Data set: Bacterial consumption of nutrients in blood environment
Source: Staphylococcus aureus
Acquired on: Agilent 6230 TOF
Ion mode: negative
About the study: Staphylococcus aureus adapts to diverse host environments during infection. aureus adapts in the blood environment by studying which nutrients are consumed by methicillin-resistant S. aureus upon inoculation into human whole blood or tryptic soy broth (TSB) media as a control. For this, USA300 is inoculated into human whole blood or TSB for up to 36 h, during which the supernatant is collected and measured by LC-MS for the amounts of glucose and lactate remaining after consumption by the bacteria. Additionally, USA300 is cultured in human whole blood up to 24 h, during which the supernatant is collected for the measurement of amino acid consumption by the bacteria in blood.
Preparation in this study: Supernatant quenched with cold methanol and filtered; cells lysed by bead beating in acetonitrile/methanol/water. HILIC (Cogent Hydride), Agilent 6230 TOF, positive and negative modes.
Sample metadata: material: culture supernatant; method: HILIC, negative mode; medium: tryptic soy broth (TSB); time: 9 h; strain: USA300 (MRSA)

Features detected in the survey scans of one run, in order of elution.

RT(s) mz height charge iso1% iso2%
250 511.131 1.1e4 - - -
250 199.996 1.0e4 - - -
250 331.088 8.7e3 - - -
250 587.264 6.9e3 - - -
250 435.045 6.7e3 - - -
250 536.273 6.5e3 - - -
251 448.227 3.6e4 - - -
251 197.998 2.8e4 - - -
251 475.152 2.3e4 1 36 -
251 209.030 1.7e4 - - -
251 402.216 1.5e4 - - -
251 325.180 1.0e4 - - -
251 276.018 8.0e3 - - -
251 272.074 7.9e3 - - -
251 399.163 7.1e3 - - -
251 608.295 7.0e3 - - -
251 574.497 7.0e3 - - -
251 173.053 6.3e3 - - -
251 446.185 6.0e3 - - -
251 321.107 5.9e3 - - -
251 437.043 5.6e3 - - -
252 488.233 3.5e4 - - -
252 388.199 2.4e4 - - -
252 289.127 2.1e4 - - -
252 509.248 2.0e4 - - -
252 162.022 1.6e4 - - -
252 239.057 1.5e4 - - -
252 538.221 8.7e3 - - -
252 656.298 7.0e3 - - -
252 503.261 6.3e3 - - -
253 130.956 4.0e4 - - -
253 602.289 1.5e4 - - -
253 423.189 9.2e3 - - -
253 600.530 8.4e3 - - -
253 211.030 8.2e3 - - -
253 177.064 8.1e3 - - -
253 232.942 7.7e3 - - -
253 164.011 7.2e3 - - -
253 171.064 5.8e3 - - -
254 455.102 3.5e4 - - -
254 426.242 3.2e4 - - -
254 464.215 2.8e4 - - -
254 529.249 2.5e4 - - -
254 230.157 1.9e4 - - -
254 166.017 1.8e4 - - -
254 175.981 1.4e4 - - -
254 139.014 1.3e4 - - -
254 275.098 1.2e4 - - -
254 443.224 1.1e4 - - -
254 311.164 1.1e4 - - -
254 65.999 9.8e3 - - -
254 192.939 9.5e3 - - -
254 269.134 9.3e3 - - -
254 576.324 9.0e3 - - -
254 863.434 8.9e3 1 62 -
254 746.407 8.0e3 - - -
254 601.527 7.7e3 - - -
254 445.074 7.0e3 - - -
254 588.315 6.5e3 - - -
254 578.312 5.9e3 - - -
254 654.307 5.6e3 - - -
255 408.186 4.6e4 - - -
255 449.249 4.4e4 1 27 -
255 353.151 3.2e4 - - -
255 482.155 2.9e4 - - -
255 444.177 2.8e4 - - -
255 387.118 2.4e4 - - -
255 391.210 1.6e4 - - -
255 202.045 1.3e4 - - -
255 483.198 1.1e4 - - -
255 534.293 1.0e4 - - -
255 346.154 9.6e3 - - -
255 290.122 9.0e3 - - -
255 470.198 7.8e3 - - -
255 375.088 7.8e3 - - -
255 510.246 7.6e3 - - -
255 459.317 7.3e3 - - -
255 606.302 6.9e3 - - -
255 170.080 5.3e3 - - -
256 735.452 1.4e4 1 61 54
256 239.053 1.4e4 - - -
256 313.098 5.8e3 - - -
257 485.255 3.7e4 - - -
257 208.934 3.2e4 - - -
257 92.927 2.4e4 - - -
257 507.246 2.1e4 - - -
257 513.240 1.6e4 - - -
257 430.164 1.6e4 - - -
257 300.041 9.7e3 - - -
257 472.277 9.6e3 - - -
257 210.074 9.5e3 - - -
257 594.289 9.5e3 - - -
257 468.139 8.2e3 - - -
257 1037.996 7.9e3 - - -
257 431.177 7.8e3 - - -
257 332.142 7.2e3 - - -
258 263.996 2.6e4 - - -
258 243.132 2.2e4 - - -
258 315.128 2.1e4 - - -
258 119.946 2.0e4 - - -
